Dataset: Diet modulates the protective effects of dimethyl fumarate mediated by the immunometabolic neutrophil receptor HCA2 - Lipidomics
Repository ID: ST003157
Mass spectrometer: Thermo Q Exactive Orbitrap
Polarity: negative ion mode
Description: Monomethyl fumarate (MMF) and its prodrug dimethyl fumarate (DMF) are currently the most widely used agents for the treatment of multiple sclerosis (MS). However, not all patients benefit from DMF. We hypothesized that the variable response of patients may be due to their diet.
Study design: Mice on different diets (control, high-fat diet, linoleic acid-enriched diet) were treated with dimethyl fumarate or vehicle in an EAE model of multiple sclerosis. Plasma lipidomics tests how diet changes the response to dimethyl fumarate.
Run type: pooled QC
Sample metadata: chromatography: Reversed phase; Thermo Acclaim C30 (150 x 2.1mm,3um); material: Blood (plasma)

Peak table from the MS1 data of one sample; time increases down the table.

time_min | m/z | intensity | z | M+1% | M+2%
11.66 | 1784.204 | 7.9e5 | 1 | 104 | 69
11.66 | 1084.571 | 7.8e5 | 1 | 54 | -
11.66 | 894.623 | 7.3e5 | 1 | 56 | 18
11.66 | 1852.193 | 4.7e5 | 1 | 98 | 65
11.66 | 1646.132 | 4.6e5 | 1 | 99 | -
11.66 | 814.599 | 4.5e5 | 1 | 52 | -
11.66 | 870.580 | 4.3e5 | 1 | 57 | -
11.66 | 1622.134 | 4.1e5 | 1 | 80 | -
11.66 | 1778.176 | 3.0e5 | 1 | 97 | 54
11.66 | 1654.215 | 2.7e5 | 1 | 97 | 75
11.66 | 897.599 | 2.5e5 | - | - | -
11.66 | 962.610 | 2.3e5 | - | - | -
11.66 | 724.531 | 2.0e5 | - | - | -
11.66 | 2546.788 | 1.7e5 | 1 | 149 | -
11.66 | 728.562 | 1.7e5 | - | - | -
11.66 | 1691.115 | 1.6e5 | - | - | -
11.66 | 1922.183 | 1.4e5 | - | - | -
11.66 | 2682.762 | 1.4e5 | - | - | -
11.66 | 1030.596 | 1.2e5 | - | - | -
11.66 | 1724.199 | 1.1e5 | 1 | 75 | -
11.66 | 939.569 | 1.0e5 | - | - | -
11.66 | 2588.769 | 9.7e4 | - | - | -
11.73 | 758.572 | 7.9e5 | 1 | 36 | -
11.73 | 1828.190 | 7.5e5 | 1 | 119 | 70
11.73 | 871.626 | 4.3e5 | 1 | 30 | -
11.73 | 2503.812 | 3.8e5 | 1 | 148 | -
11.73 | 886.581 | 3.7e5 | 1 | 59 | -
11.73 | 1630.204 | 3.6e5 | 1 | 123 | 50
11.73 | 913.582 | 3.5e5 | - | - | -
11.73 | 2528.819 | 3.5e5 | - | - | -
11.73 | 2571.799 | 3.5e5 | 1 | 143 | -
11.73 | 2597.805 | 3.2e5 | - | - | -
11.73 | 2479.806 | 2.8e5 | 1 | 107 | 82
11.73 | 2639.784 | 2.6e5 | 1 | 121 | -
11.73 | 980.675 | 2.5e5 | - | - | -
11.73 | 2664.785 | 2.3e5 | 1 | 67 | -
11.73 | 2615.783 | 2.2e5 | 1 | 89 | -
11.73 | 1846.164 | 2.1e5 | 1 | 72 | -
11.73 | 1676.223 | 1.9e5 | 1 | 83 | 87
11.73 | 788.546 | 1.8e5 | - | - | -
11.73 | 2590.776 | 1.3e5 | - | - | -
11.73 | 2521.777 | 1.3e5 | 1 | 118 | 97
11.73 | 2707.761 | 1.3e5 | 1 | 178 | -
11.73 | 2454.795 | 1.2e5 | - | - | -
11.73 | 1652.222 | 1.2e5 | 1 | 131 | -
11.73 | 2551.793 | 1.2e5 | - | - | -
11.73 | 1750.181 | 1.2e5 | 1 | 104 | -
11.73 | 849.583 | 1.2e5 | - | - | -
11.73 | 2800.738 | 1.1e5 | - | - | -
11.73 | 1010.567 | 1.0e5 | - | - | -
11.79 | 1804.188 | 7.8e5 | 1 | 101 | 57
11.79 | 1586.152 | 6.8e5 | 1 | 94 | 54
11.79 | 846.580 | 5.5e5 | - | - | -
11.79 | 1472.884 | 4.8e5 | 1 | 77 | -
11.79 | 1872.176 | 4.2e5 | 1 | 112 | 64
11.79 | 1896.177 | 3.6e5 | 1 | 122 | 73
11.79 | 800.563 | 2.8e5 | 1 | 71 | -
11.79 | 873.602 | 2.5e5 | - | - | -
11.79 | 938.611 | 2.5e5 | 1 | 55 | -
11.79 | 1712.190 | 2.3e5 | - | - | -
11.79 | 1699.195 | 2.1e5 | - | - | -
11.79 | 900.635 | 1.7e5 | - | - | -
11.79 | 932.604 | 1.4e5 | - | - | -
11.79 | 986.567 | 1.2e5 | - | - | -
11.79 | 1658.194 | 1.2e5 | 1 | 105 | 74
11.79 | 1006.551 | 1.1e5 | - | - | -
11.79 | 1914.150 | 1.1e5 | 1 | 100 | 82
11.79 | 2733.767 | 1.0e5 | - | - | -
11.79 | 2775.750 | 1.0e5 | 1 | 117 | -
11.79 | 2725.735 | 7.9e4 | 1 | 129 | -
11.84 | 841.647 | 5.4e5 | 1 | 57 | -
11.84 | 910.520 | 3.3e5 | 1 | 64 | -
11.84 | 1655.140 | 2.5e5 | - | - | -
11.84 | 1940.163 | 2.3e5 | 1 | 108 | 68
11.84 | 1964.166 | 2.0e5 | 1 | 98 | 65
11.84 | 978.509 | 2.0e5 | - | - | -
11.84 | 1220.546 | 1.7e5 | - | - | -
11.84 | 2683.764 | 1.6e5 | 1 | 83 | 91
11.84 | 954.568 | 1.5e5 | - | - | -
11.84 | 362.167 | 1.2e5 | - | - | -
11.84 | 1794.165 | 1.1e5 | 1 | 101 | 87
11.84 | 2751.748 | 1.1e5 | - | - | -
11.84 | 2032.153 | 1.1e5 | 1 | 99 | -
11.84 | 1835.162 | 9.8e4 | - | - | -
11.84 | 1862.151 | 7.9e4 | - | - | -
11.90 | 704.562 | 6.1e5 | 1 | 44 | -
11.90 | 914.567 | 2.7e5 | 1 | 53 | 47
11.90 | 1576.191 | 2.1e5 | 1 | 79 | 46
11.90 | 878.554 | 1.7e5 | - | - | -
11.90 | 832.571 | 1.7e5 | 1 | 59 | -
11.90 | 906.586 | 1.6e5 | - | - | -
11.90 | 2008.150 | 1.2e5 | 1 | 126 | 95
11.90 | 1781.174 | 8.9e4 | 1 | 75 | -
11.90 | 941.591 | 8.8e4 | - | - | -
11.90 | 1725.221 | 7.7e4 | - | - | -
11.90 | 1957.147 | 7.0e4 | - | - | -
11.96 | 1602.206 | 2.7e5 | 1 | 104 | 49
11.96 | 850.645 | 2.5e5 | 1 | 54 | -
11.96 | 982.555 | 2.2e5 | 1 | 59 | 49
11.96 | 900.553 | 1.4e5 | - | - | -
